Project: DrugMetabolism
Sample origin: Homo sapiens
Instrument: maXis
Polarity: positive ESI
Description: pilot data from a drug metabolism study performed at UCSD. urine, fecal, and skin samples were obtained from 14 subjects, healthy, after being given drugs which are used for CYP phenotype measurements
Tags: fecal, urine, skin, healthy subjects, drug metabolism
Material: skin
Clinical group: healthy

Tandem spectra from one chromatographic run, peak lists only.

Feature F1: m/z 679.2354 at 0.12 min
s above 25% of base peak at m/z 337.1028; 365.1360.
m 5-25% at m/z 338.1049; 366.1380.
w below 5% at m/z 233.0668; 588.9757; 622.0461.

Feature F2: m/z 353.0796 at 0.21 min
s above 25% of base peak at m/z 188.0367; 203.0570; 208.0176; 219.0231; 251.2089; 255.0712; 265.0237; 272.0640; 281.0697; 304.9989.

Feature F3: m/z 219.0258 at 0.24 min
s above 25% of base peak at m/z 219.0255.
m 5-25% at m/z 116.0667; 147.1032; 155.0287; 159.0745; 172.1406; 174.1076; 200.0463; 201.0844; 209.0613.

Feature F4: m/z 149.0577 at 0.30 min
s above 25% of base peak at m/z 149.0567.
m 5-25% at m/z 84.0412; 102.0504; 105.0315; 130.0479.
w below 5% at m/z 85.0222; 85.0465; 103.0567; 106.0446; 130.0952.

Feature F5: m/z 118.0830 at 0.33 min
s above 25% of base peak at m/z 118.0826.
m 5-25% at m/z 90.9427; 100.0259; 101.0241.
w below 5% at m/z 99.0419; 101.0140.

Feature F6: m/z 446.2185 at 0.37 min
s above 25% of base peak at m/z 132.0988.
m 5-25% at m/z 86.0922; 133.1013; 149.0572; 182.0809.

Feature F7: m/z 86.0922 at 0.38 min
s above 25% of base peak at m/z 86.0919.
m 5-25% at m/z 86.0578.

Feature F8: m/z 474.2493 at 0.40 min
s above 25% of base peak at m/z 86.0923; 132.0982; 163.0737.
m 5-25% at m/z 164.0767; 169.0797; 191.0336; 249.0028; 261.1100; 337.1040; 339.0355.

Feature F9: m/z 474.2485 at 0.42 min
s above 25% of base peak at m/z 132.0998; 163.0723.
m 5-25% at m/z 86.0950; 134.0428; 137.0398; 261.1129; 284.0072; 301.0530; 307.1165; 337.1077.

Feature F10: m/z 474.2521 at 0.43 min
s above 25% of base peak at m/z 132.1001; 163.0748.
m 5-25% at m/z 86.0916; 87.0395; 133.1012; 233.0874; 261.1115; 319.0363; 337.1003; 365.1339.

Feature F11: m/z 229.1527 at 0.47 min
s above 25% of base peak at m/z 149.0572; 229.1541.
m 5-25% at m/z 105.0280; 184.0602; 210.0883; 211.0998.
w below 5% at m/z 139.0322; 168.0725; 169.0507; 181.9520.

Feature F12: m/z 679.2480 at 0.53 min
s above 25% of base peak at m/z 337.1049; 365.1361; 366.1429.
m 5-25% at m/z 166.9551; 358.1275; 363.1875; 371.0188; 483.4446.
w below 5% at m/z 213.0730; 337.0114.
